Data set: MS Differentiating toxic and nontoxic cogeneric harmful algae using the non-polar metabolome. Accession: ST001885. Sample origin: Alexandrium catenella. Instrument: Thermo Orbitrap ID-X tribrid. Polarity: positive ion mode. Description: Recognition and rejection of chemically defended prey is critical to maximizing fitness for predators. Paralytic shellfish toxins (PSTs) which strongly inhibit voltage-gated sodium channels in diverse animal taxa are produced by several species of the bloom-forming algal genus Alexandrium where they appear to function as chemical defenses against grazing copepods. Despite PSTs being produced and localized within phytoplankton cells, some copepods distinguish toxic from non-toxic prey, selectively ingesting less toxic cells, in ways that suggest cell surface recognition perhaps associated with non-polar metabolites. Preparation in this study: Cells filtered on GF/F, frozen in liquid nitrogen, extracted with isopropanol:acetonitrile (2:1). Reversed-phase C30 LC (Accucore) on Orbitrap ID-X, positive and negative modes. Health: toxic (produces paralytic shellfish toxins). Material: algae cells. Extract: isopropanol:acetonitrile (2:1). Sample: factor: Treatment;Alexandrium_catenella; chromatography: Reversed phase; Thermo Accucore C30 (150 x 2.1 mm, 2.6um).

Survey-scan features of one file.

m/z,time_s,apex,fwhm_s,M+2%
770.668,164,5.1e5,2,-
816.589,164,5.0e5,3,-
1314.862,164,4.1e5,2,-
708.416,164,3.2e6,3,-
746.596,164,2.8e6,2,-
722.431,164,2.3e6,3,-
864.656,164,2.0e6,4,15
769.574,164,1.9e6,2,-
625.425,164,1.8e6,6,-
666.369,164,1.6e6,3,-
764.606,164,1.5e6,2,-
402.339,164,1.2e6,3,-
610.489,164,8.9e5,3,-
259.190,164,6.5e5,6,-
768.578,164,5.5e5,2,-
665.418,164,4.9e5,3,-
643.292,165,2.8e6,2,-
621.311,165,2.8e6,3,-
396.347,165,2.1e6,3,-
578.445,165,1.9e6,3,-
741.640,165,1.9e6,3,-
759.651,165,1.3e6,3,-
850.604,165,1.2e6,4,-
714.552,165,9.9e5,3,-
359.316,165,8.8e5,3,-
376.342,165,7.7e5,3,-
660.462,165,7.3e5,2,-
341.305,165,6.9e5,2,-
758.578,165,6.4e5,3,-
647.449,165,6.2e5,2,-
642.494,165,4.9e5,7,-
702.552,165,4.8e5,4,-
445.382,165,4.6e5,2,-
427.195,165,4.5e5,2,-
1080.798,165,4.1e5,3,-
732.541,165,2.3e6,3,15
772.500,165,1.3e6,4,-
1150.794,165,1.2e6,3,-
904.524,165,9.7e5,3,-
680.531,165,7.0e5,3,-
694.466,165,5.9e5,4,-
850.560,166,3.0e6,4,28
954.667,166,6.6e5,14,-
622.446,166,5.3e5,3,-
594.494,166,5.1e5,3,-
778.289,166,4.0e5,4,-
887.586,166,3.8e5,6,-
767.474,167,2.6e6,4,-
811.511,167,2.5e6,4,13
810.496,167,1.5e6,6,-
173.448,167,1.1e6,4,-
566.463,167,5.4e5,3,-
830.542,167,5.4e5,3,-
587.410,167,5.3e5,4,-
815.540,167,4.1e5,3,-
854.578,168,2.3e6,4,-
868.594,168,1.9e6,3,-
1520.943,168,1.3e6,3,33
749.463,168,9.9e5,3,-
880.688,168,6.5e5,3,-
819.608,168,6.4e5,4,-
948.720,168,5.3e5,4,-
794.556,168,4.1e6,3,14
751.555,168,9.2e5,3,-
854.508,168,8.6e5,3,-
810.515,168,6.2e5,4,-
798.515,168,6.0e5,3,-
790.578,168,4.8e5,3,-
834.588,169,4.4e6,3,14
728.567,169,2.8e6,4,-
756.541,169,2.5e6,3,15
886.583,169,8.0e5,5,-
811.499,169,7.7e5,5,-
805.429,169,7.4e5,6,-
955.670,169,5.5e5,6,-
809.500,169,5.0e5,4,-
802.583,169,4.8e5,9,-
868.570,169,4.7e5,2,-
1746.004,169,4.0e5,4,-
598.468,169,1.9e6,4,-
786.551,169,1.4e6,4,-
979.539,169,1.2e6,4,-
806.557,169,1.1e6,3,-
800.567,169,1.1e6,4,-
807.561,169,9.5e5,3,-
894.666,169,7.2e5,3,-
508.557,169,4.7e5,3,-
522.437,169,4.3e5,3,-
416.373,170,2.0e6,3,-
934.641,170,1.7e6,3,-
360.326,170,1.5e6,3,-
436.342,170,1.4e6,3,-
950.584,170,1.2e6,3,-
636.505,170,7.4e5,3,-
904.693,170,6.7e5,3,-
341.353,170,5.4e5,3,-
874.640,170,6.5e5,4,-
864.575,170,5.1e5,3,-
840.538,170,4.8e5,2,-
425.447,170,4.5e5,3,-
850.583,171,1.4e6,3,15
1744.068,171,1.0e6,2,-
774.516,171,9.2e5,4,-
550.468,171,7.9e5,3,-
734.557,171,7.5e5,3,-
706.526,171,5.3e5,4,-
940.651,171,4.4e5,6,-
860.667,171,4.2e5,3,-
784.573,172,2.0e6,4,-
988.664,172,1.3e6,5,32
868.651,172,1.2e6,4,-
770.493,172,7.1e5,4,-
1060.693,172,7.1e5,3,-
1760.624,172,4.2e5,3,-
574.450,172,4.2e5,4,-
1554.997,172,3.1e6,3,51
607.436,172,2.8e6,4,10
1568.053,172,2.6e6,3,61
750.552,172,2.3e6,4,13
1559.952,172,1.9e6,4,53
1004.630,172,1.8e6,6,-
333.242,172,1.7e6,3,-
635.467,172,9.9e5,4,-
769.489,172,8.3e5,3,-
1046.678,172,8.2e5,4,-
574.468,172,7.6e5,4,-
762.552,172,7.0e5,3,-
870.609,172,6.6e5,4,-
609.487,172,6.2e5,4,-
732.562,172,4.4e5,3,-
816.641,172,4.4e5,2,-
1184.917,172,4.1e5,3,-
866.672,173,2.7e6,4,21
744.541,173,2.5e6,4,13
340.357,173,2.5e6,4,-
814.530,173,1.6e6,4,-
1377.969,173,6.7e5,4,-
856.594,173,6.5e5,4,-
1585.080,173,6.1e5,4,-
1750.036,174,8.9e5,4,71
905.574,174,5.8e5,3,-
898.662,174,4.7e5,4,-
736.515,174,4.1e5,7,-
930.540,174,4.1e5,3,-
938.672,174,7.5e5,7,-
888.599,174,7.1e5,4,-
878.635,174,6.6e5,5,-
988.599,174,6.5e5,3,-
908.625,174,6.5e5,3,-
754.604,174,6.1e5,3,-
676.492,174,5.8e5,3,-
1940.119,174,4.4e5,4,81
807.445,174,4.4e5,3,-
614.443,174,3.9e5,7,-
437.483,175,4.1e6,4,7
880.651,175,3.5e6,3,23
824.523,175,3.2e6,3,17
776.568,175,2.7e6,2,11
975.667,175,1.7e6,3,-
1000.599,175,1.1e6,4,74
840.641,175,7.1e5,3,-
772.615,175,5.5e5,3,-
776.233,175,4.1e5,2,-
612.483,175,4.0e5,4,-
830.578,175,6.7e5,3,-
952.600,176,9.9e5,3,-
772.572,176,1.0e6,3,-
936.656,176,7.1e5,4,-
478.389,176,6.0e5,6,-
728.589,176,5.5e5,4,-
896.682,176,5.0e5,5,-
952.687,176,4.6e5,5,25
875.636,177,3.5e6,4,16
506.442,177,1.5e6,3,-
759.661,177,1.3e6,6,15
932.602,177,8.3e5,4,26
937.557,177,6.4e5,3,28
413.266,177,5.0e5,4,-
785.448,177,4.4e5,3,-
796.615,177,1.6e6,3,-
413.421,177,1.4e6,3,-
759.743,177,1.2e6,3,-
442.473,177,8.7e5,3,-
414.442,177,8.4e5,4,-
391.366,178,2.7e6,3,-
871.620,178,1.8e6,4,16
710.578,178,1.6e6,3,8
684.562,178,6.0e5,3,-
793.487,179,7.1e5,3,-
720.541,179,3.7e6,4,12
836.604,179,3.1e6,4,18
371.391,179,1.5e6,6,-
726.552,179,9.3e5,5,-
1185.863,179,4.2e5,2,-
885.474,179,3.9e5,5,-
788.531,180,1.7e6,4,13
852.599,180,1.1e6,3,-
833.460,180,4.6e5,4,-
752.567,180,3.1e6,3,14
1163.881,180,2.3e6,3,42
706.719,180,1.8e6,4,13
882.609,180,1.5e6,3,20
732.541,180,1.4e6,3,-
896.625,180,1.2e6,3,-
331.227,180,1.0e6,3,-
633.452,181,3.3e6,3,-
1002.615,181,3.2e6,3,18
839.542,181,2.4e6,3,-
600.484,181,2.1e6,3,-
838.527,181,1.8e6,3,-
1751.053,181,1.2e6,3,56
762.531,181,1.1e6,5,-
359.258,181,9.9e5,3,-
795.505,181,9.4e5,3,-
746.536,181,8.7e5,5,-
829.594,181,7.8e5,4,-
762.552,181,5.9e5,3,-
853.558,181,4.9e5,2,-
1007.860,181,4.6e5,2,-
640.536,181,4.1e5,3,-
837.531,181,3.8e5,3,-
1769.083,181,6.0e5,3,-
878.636,181,5.7e5,4,-
959.554,181,4.8e5,3,-
870.589,181,4.3e5,6,-
856.524,182,2.8e6,5,12
736.573,182,2.3e6,3,-
752.589,182,2.1e6,4,-
670.526,182,1.8e6,3,-
508.556,182,1.5e6,4,-
1550.990,182,1.1e6,3,33
419.316,182,7.4e5,8,-
824.531,182,4.6e5,3,-
829.584,182,4.6e5,3,-
784.594,182,3.8e5,3,-
666.552,182,2.6e6,4,13
662.499,182,1.0e6,7,-
828.599,182,7.6e5,3,-
746.578,182,6.0e5,4,-
747.539,182,6.0e5,5,-
324.326,182,5.4e5,3,-
784.524,182,4.1e5,3,-
882.667,183,1.5e6,6,-
761.448,183,8.7e5,4,-
961.511,183,7.8e5,4,-
776.567,183,7.2e5,4,-
744.520,183,4.5e5,3,-
656.510,184,2.7e6,6,13
830.509,184,2.1e6,4,-
740.604,184,1.0e6,6,-
684.541,184,1.5e6,4,-
726.588,184,1.3e6,6,-
978.615,184,9.2e5,4,-
758.557,185,3.0e6,3,-
614.499,185,1.3e6,3,-
312.326,185,1.2e6,3,-
880.652,185,1.0e6,6,-
661.465,185,9.5e5,3,-
350.342,185,6.1e5,4,-
1066.652,185,3.6e6,4,18
338.342,185,2.3e6,6,-
675.676,185,2.0e6,3,-
788.531,185,1.5e6,3,-
868.570,185,1.2e6,3,-
462.415,185,8.4e5,3,-
682.526,185,8.2e5,4,-
824.565,185,6.8e5,2,-
660.505,185,6.7e5,2,-
742.583,185,6.3e5,7,-
822.610,185,5.2e5,3,-
708.562,186,2.2e6,4,32
938.672,186,1.1e6,11,-
730.583,186,3.9e5,2,-
796.572,186,6.1e5,3,-
784.573,186,4.3e5,8,-
742.562,187,5.9e5,4,-
780.353,187,5.4e5,4,-
774.610,187,5.3e5,4,-
792.898,187,4.7e5,5,-
1611.059,187,4.0e6,3,68
1616.014,187,2.3e6,3,69
635.467,187,1.8e6,3,-
1439.022,187,1.7e6,4,72
600.483,187,1.4e6,4,-
173.448,187,1.2e6,5,-
840.544,187,7.4e5,5,-
884.625,187,6.5e5,4,-
768.539,187,5.4e5,4,-
898.640,187,5.3e5,3,-
835.476,187,4.8e5,4,-
1521.047,187,4.0e5,2,-
1851.462,187,3.8e5,3,-
842.578,188,4.1e6,4,12
760.573,188,2.9e6,4,16
670.468,188,2.2e6,3,-
173.449,188,9.8e5,5,-
333.242,188,6.6e5,4,-
720.518,188,5.4e5,3,-
887.489,188,5.2e5,4,-
797.520,188,4.2e5,4,-
826.546,188,8.2e5,3,-
646.504,188,6.1e5,9,-
698.499,188,5.6e5,4,-
1424.918,188,5.2e5,2,-
627.481,188,4.2e5,4,-
642.473,189,1.1e6,8,-
740.546,189,5.4e5,4,-
844.629,189,4.8e5,6,-
876.656,190,3.9e5,4,-
605.420,190,3.9e6,4,11
838.546,190,3.8e6,3,17
587.409,190,2.3e6,3,-
787.464,190,9.5e5,3,-
1386.921,190,8.4e5,3,38
778.583,190,5.2e5,2,-
591.441,190,3.9e5,4,-
1231.815,191,2.3e6,3,43
906.538,191,2.0e6,4,-
649.458,191,1.8e6,3,-
331.227,191,1.6e6,4,-
870.588,191,1.1e6,5,-
939.675,191,8.8e5,11,-
843.502,191,8.2e5,3,-
930.645,191,7.3e5,6,-
1028.630,191,6.8e5,4,-
928.599,191,3.9e5,3,-
695.390,191,3.8e5,4,-
888.635,191,2.8e6,3,24
812.604,191,2.2e6,4,22
643.376,191,1.3e6,4,-
830.614,191,1.3e6,8,-
478.389,191,7.6e5,3,-
436.342,191,5.8e5,3,-
406.217,191,5.5e5,3,-
795.502,192,3.1e6,3,18
664.536,192,2.7e6,3,8
1228.865,192,9.6e5,4,37
976.664,192,5.8e5,4,-
670.504,192,5.4e5,4,-
738.515,192,1.9e6,4,12
814.583,192,1.1e6,4,-
760.549,192,5.0e5,2,-
565.404,193,6.5e5,4,-
1116.668,193,1.1e6,4,-
962.573,193,6.2e5,3,-
1016.636,194,1.6e6,3,22
879.979,194,7.8e5,3,-
865.321,194,6.7e5,3,-
842.614,194,6.1e5,5,-
1766.182,195,1.4e6,2,-
870.589,195,8.4e5,3,-
762.588,195,8.2e5,3,-
910.559,195,6.5e5,2,-
880.994,195,4.8e5,3,-
218.276,195,4.0e5,2,-
728.567,195,2.6e6,3,-
838.619,195,5.7e5,2,-
627.531,195,5.1e5,4,-
856.558,195,4.2e5,3,-
788.604,196,4.0e6,3,-
377.284,196,4.2e5,3,-
1667.155,196,6.2e5,3,-
936.692,197,8.1e5,4,-
674.520,197,2.7e6,4,-
1930.923,197,1.6e6,2,-
1555.629,197,1.1e6,3,-
193.268,197,5.6e5,4,-
1425.006,198,2.7e6,3,45
1930.420,198,2.1e6,2,-
778.715,198,1.5e6,5,-
766.503,198,1.4e6,5,-
1566.119,198,2.5e6,4,60
840.562,198,2.3e6,4,-
173.449,198,2.2e6,3,-
465.514,198,1.2e6,6,-
616.515,198,1.2e6,4,-
1851.478,198,8.1e5,4,-
779.729,198,8.0e5,4,-
808.524,199,3.5e6,4,32
388.357,199,7.9e5,3,-
805.556,199,6.4e5,4,-
607.436,199,5.8e5,3,-
844.630,200,2.5e6,4,20
173.448,200,2.0e6,7,-
858.540,200,1.5e6,3,-
602.499,200,3.7e6,3,-
740.546,200,1.3e6,4,-
716.567,200,1.2e6,6,-
740.531,200,1.1e6,3,-
1650.133,200,8.6e5,3,-
862.541,200,7.1e5,3,-
800.603,201,3.3e6,3,-
1400.982,201,9.1e5,2,-
698.499,201,6.9e5,4,-
636.520,201,6.2e5,3,-
736.512,201,5.6e5,3,-
839.650,201,4.1e5,3,-
638.463,201,1.5e6,3,-
816.598,201,9.1e5,3,-
405.213,201,8.8e5,14,-
